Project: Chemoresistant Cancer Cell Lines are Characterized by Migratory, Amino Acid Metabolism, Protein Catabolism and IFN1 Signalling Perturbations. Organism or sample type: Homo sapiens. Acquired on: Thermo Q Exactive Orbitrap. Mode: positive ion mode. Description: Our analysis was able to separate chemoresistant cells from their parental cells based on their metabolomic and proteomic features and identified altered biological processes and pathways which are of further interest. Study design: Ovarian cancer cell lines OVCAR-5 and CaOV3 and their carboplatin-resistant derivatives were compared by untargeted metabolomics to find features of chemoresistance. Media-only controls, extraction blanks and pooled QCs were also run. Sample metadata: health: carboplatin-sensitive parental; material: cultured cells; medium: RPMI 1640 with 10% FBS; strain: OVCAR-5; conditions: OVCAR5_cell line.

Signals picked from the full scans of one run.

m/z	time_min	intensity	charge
561.452	3.78	1.0e6	-
191.164	3.78	7.8e5	-
133.086	3.79	2.7e6	-
145.122	3.79	1.9e6	-
252.217	3.79	1.5e6	-
235.925	3.79	9.2e5	-
822.634	3.79	9.2e5	-
217.107	3.79	8.6e5	-
589.483	3.79	6.7e5	-
461.683	3.81	7.7e5	-
597.639	3.81	6.8e5	-
642.602	3.82	9.9e5	-
214.091	3.82	8.2e5	-
356.280	3.82	6.9e5	-
590.480	3.84	2.3e6	-
89.060	3.84	1.7e6	-
130.966	3.84	1.6e6	-
370.753	3.84	1.1e6	-
338.321	3.84	9.2e5	-
717.615	3.84	7.9e5	-
132.965	3.84	7.3e5	-
684.569	3.84	6.8e5	-
130.086	3.84	6.1e5	-
524.371	3.85	2.7e6	-
681.524	3.85	1.1e6	-
793.593	3.85	1.0e6	-
813.684	3.85	8.6e5	-
145.028	3.85	8.5e5	-
380.164	3.87	2.0e6	-
236.074	3.87	1.7e6	-
595.640	3.87	1.7e6	-
290.269	3.87	9.9e5	-
322.828	3.87	9.4e5	-
750.546	3.87	6.6e5	-
334.331	3.87	6.3e5	-
419.772	3.88	7.9e5	-
403.305	3.88	6.9e5	-
91.055	3.90	1.6e6	-
149.060	3.90	1.4e6	-
354.129	3.90	1.1e6	-
114.037	3.91	1.2e6	-
230.094	3.91	1.2e6	-
744.649	3.91	9.9e5	-
787.527	3.91	9.4e5	-
92.058	3.91	9.1e5	-
219.047	3.91	8.2e5	-
480.345	3.91	7.6e5	-
103.959	3.91	6.7e5	-
482.360	3.93	3.6e6	-
400.244	3.93	1.7e6	-
508.377	3.93	1.6e6	-
510.392	3.93	1.4e6	-
494.325	3.93	1.0e6	-
711.377	3.93	7.5e5	-
211.097	3.94	1.3e6	-
550.387	3.94	7.4e5	-
215.036	3.94	7.0e5	-
373.294	3.94	6.8e5	-
676.544	3.96	7.9e5	-
184.074	3.96	5.8e5	-
775.639	3.97	2.1e6	-
691.534	3.97	1.5e6	-
682.573	3.97	1.2e6	-
680.575	3.97	1.1e6	-
434.339	3.97	9.8e5	-
642.603	3.97	7.6e5	-
341.764	3.97	6.4e5	-
239.139	3.97	6.2e5	-
144.967	3.99	1.4e6	-
213.099	3.99	1.1e6	-
216.196	3.99	9.2e5	-
324.866	3.99	7.9e5	-
726.643	3.99	7.2e5	-
204.105	4.00	1.2e6	-
144.937	4.00	8.8e5	-
497.343	4.02	1.8e6	-
237.170	4.03	7.7e5	-
483.364	4.05	9.6e5	-
311.121	4.06	3.6e6	1
461.684	4.08	7.4e5	-
787.527	4.08	6.5e5	-
801.621	4.08	6.1e5	-
331.109	4.09	1.3e6	-
226.180	4.11	3.0e6	-
709.380	4.11	7.3e5	-
418.776	4.11	6.2e5	-
689.558	4.11	6.1e5	-
389.317	4.11	6.1e5	-
664.456	4.11	5.7e5	-
530.423	4.12	2.5e6	1
523.418	4.12	1.7e6	-
551.449	4.12	1.1e6	-
529.426	4.12	6.8e5	-
419.773	4.12	6.2e5	-
376.748	4.12	5.9e5	-
570.490	4.14	1.4e6	-
204.168	4.14	8.8e5	-
698.608	4.14	7.8e5	-
448.344	4.15	3.1e6	1
429.337	4.15	1.9e6	-
541.428	4.15	9.5e5	-
447.348	4.15	8.0e5	-
615.574	4.15	6.4e5	-
501.714	4.15	5.6e5	-
412.311	4.17	1.3e6	-
503.714	4.17	1.1e6	-
543.479	4.17	9.5e5	-
813.684	4.17	8.7e5	-
638.570	4.17	8.2e5	-
149.133	4.18	2.7e6	-
508.706	4.18	1.2e6	-
642.602	4.18	7.0e5	-
339.289	4.18	5.8e5	-
507.711	4.18	5.6e5	-
505.712	4.20	8.5e5	-
572.506	4.21	1.3e6	-
91.054	4.21	8.0e5	-
468.309	4.21	5.6e5	-
770.673	4.24	7.8e5	-
544.475	4.26	3.4e6	1
774.642	4.26	3.2e6	-
586.535	4.26	1.2e6	-
584.470	4.26	9.3e5	-
262.238	4.26	8.9e5	-
192.102	4.26	6.2e5	-
569.456	4.27	6.5e5	-
145.001	4.29	1.6e6	-
193.143	4.29	9.4e5	-
472.377	4.32	8.4e5	-
709.380	4.32	6.2e5	-
340.348	4.32	5.9e5	-
194.097	4.33	6.2e5	-
167.107	4.33	5.8e5	-
343.295	4.35	1.1e6	-
128.107	4.35	1.0e6	-
382.301	4.35	6.6e5	-
344.228	4.36	8.0e5	-
216.196	4.36	6.3e5	-
309.108	4.36	6.0e5	-
337.102	4.36	5.9e5	-
230.175	4.38	1.1e6	-
357.088	4.38	8.8e5	-
798.633	4.38	8.7e5	-
315.174	4.38	7.5e5	-
309.145	4.38	6.4e5	-
780.550	4.38	5.7e5	-
225.189	4.39	1.7e6	-
614.518	4.39	8.6e5	-
251.185	4.39	8.4e5	-
212.165	4.39	7.1e5	-
146.964	4.39	6.1e5	-
684.571	4.41	7.2e5	-
525.374	4.42	8.2e5	-
463.682	4.42	6.6e5	-
233.138	4.44	1.2e6	-
215.128	4.44	9.8e5	-
250.165	4.44	9.1e5	-
551.450	4.45	8.3e5	-
336.326	4.47	6.4e5	-
300.202	4.48	1.8e6	-
202.090	4.48	1.1e6	-
91.054	4.48	7.2e5	-
294.111	4.48	6.0e5	-
87.511	4.50	1.3e6	-
680.575	4.50	9.1e5	-
331.203	4.50	7.1e5	-
541.427	4.50	6.9e5	-
430.333	4.50	6.7e5	-
663.453	4.53	7.1e5	-
811.668	4.53	6.4e5	-
591.441	4.53	6.1e5	-
146.961	4.55	7.3e5	-
693.561	4.55	7.2e5	-
475.325	4.56	1.3e6	-
275.142	4.56	6.6e5	-
87.511	4.59	1.2e6	-
231.170	4.59	5.9e5	-
144.967	4.61	2.1e6	-
243.197	4.61	1.2e6	-
146.964	4.61	1.0e6	-
239.149	4.62	3.5e6	-
198.149	4.62	9.3e5	-
216.159	4.62	8.5e5	-
341.764	4.62	7.3e5	-
146.959	4.62	6.7e5	-
242.792	4.62	6.3e5	-
240.123	4.64	3.5e6	-
234.206	4.64	3.1e6	-
325.122	4.64	2.9e6	-
158.118	4.64	2.8e6	-
774.638	4.64	2.4e6	-
413.288	4.64	2.2e6	-
201.112	4.64	2.1e6	-
238.107	4.64	1.8e6	-
185.128	4.64	1.7e6	-
202.086	4.64	1.5e6	-
258.133	4.64	1.2e6	-
232.118	4.64	8.1e5	-
232.191	4.64	6.0e5	-
217.107	4.65	3.4e6	-
